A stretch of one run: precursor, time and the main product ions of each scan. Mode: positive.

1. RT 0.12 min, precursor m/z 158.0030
DOMINANT [over 25%]: 106.992, 125.003
INTERMEDIATE [5 to 25%]: 97.008, 158.003
MINOR [up to 5%]: 78.997, 148.019

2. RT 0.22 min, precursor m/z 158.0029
DOMINANT [over 25%]: 125.003
INTERMEDIATE [5 to 25%]: 97.008, 106.992, 158.003
MINOR [up to 5%]: 148.019

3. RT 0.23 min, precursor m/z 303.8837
DOMINANT [over 25%]: 202.078, 208.883, 226.894, 280.868
INTERMEDIATE [5 to 25%]: 203.084
MINOR [up to 5%]: 63.080, 63.984, 134.140, 170.101, 184.123, 190.873, 252.872, 267.047

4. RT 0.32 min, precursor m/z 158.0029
DOMINANT [over 25%]: 125.003
INTERMEDIATE [5 to 25%]: 97.008, 106.992, 158.003
MINOR [up to 5%]: 148.019

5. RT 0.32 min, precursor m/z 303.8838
DOMINANT [over 25%]: 202.078, 208.883, 226.893, 280.868
INTERMEDIATE [5 to 25%]: 190.873, 203.084
MINOR [up to 5%]: 82.966, 167.977, 252.873, 273.253, 298.879, 301.892

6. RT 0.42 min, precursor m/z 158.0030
DOMINANT [over 25%]: 106.992, 125.003
INTERMEDIATE [5 to 25%]: 97.008, 158.003
MINOR [up to 5%]: 78.997, 148.019

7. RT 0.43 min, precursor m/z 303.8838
DOMINANT [over 25%]: 202.078, 208.883, 226.894, 280.868
INTERMEDIATE [5 to 25%]: 203.085, 280.951, 298.961
MINOR [up to 5%]: 111.141, 165.161, 190.873, 262.167, 273.132

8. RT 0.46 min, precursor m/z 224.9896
DOMINANT [over 25%]: 219.985
INTERMEDIATE [5 to 25%]: 191.990, 201.974, 218.984
MINOR [up to 5%]: 173.979, 190.989, 202.078

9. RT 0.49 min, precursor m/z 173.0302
DOMINANT [over 25%]: 150.014
INTERMEDIATE [5 to 25%]: 74.060, 122.019, 132.004
MINOR [up to 5%]: 99.003, 127.075, 144.066, 173.030

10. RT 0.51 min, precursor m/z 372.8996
DOMINANT [over 25%]: 90.977, 202.078
INTERMEDIATE [5 to 25%]: 158.964, 203.085, 236.907, 304.895
MINOR [up to 5%]: 129.049, 226.952, 242.910, 281.003, 293.149

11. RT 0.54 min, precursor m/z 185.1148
DOMINANT [over 25%]: 59.934, 80.948, 82.945, 97.065, 107.086, 110.963, 111.044, 111.080, 117.994, 121.101, 125.060, 125.096, 139.075, 149.060, 149.096, 153.055, 167.071, 167.107, 185.115

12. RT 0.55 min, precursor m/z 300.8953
DOMINANT [over 25%]: 202.078, 203.086
INTERMEDIATE [5 to 25%]: 80.948, 180.895
MINOR [up to 5%]: 62.887, 86.054, 87.951, 102.959, 150.985, 152.855, 185.805, 189.829, 223.134, 232.979, 255.086, 280.709

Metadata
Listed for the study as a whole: Synechococcus, environmental samples
MS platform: Orbitrap Exploris 480
Study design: An interlaboratory ring trial of LC-MS/MS on dissolved organic matter (DOM) from seawater mixed with a Synechococcus algal extract at defined proportions. The design compares sample mixes of marine DOM and algal extract, with blanks and QC mixes, to test reproducibility across laboratories.
Sample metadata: method: Pos mode, MS2, Orbitrap Exploris 480, C18; material: DOM extract with low algal extract (5 ug)
Data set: DOM Interlab Ring Trial LCMS - Lab 26
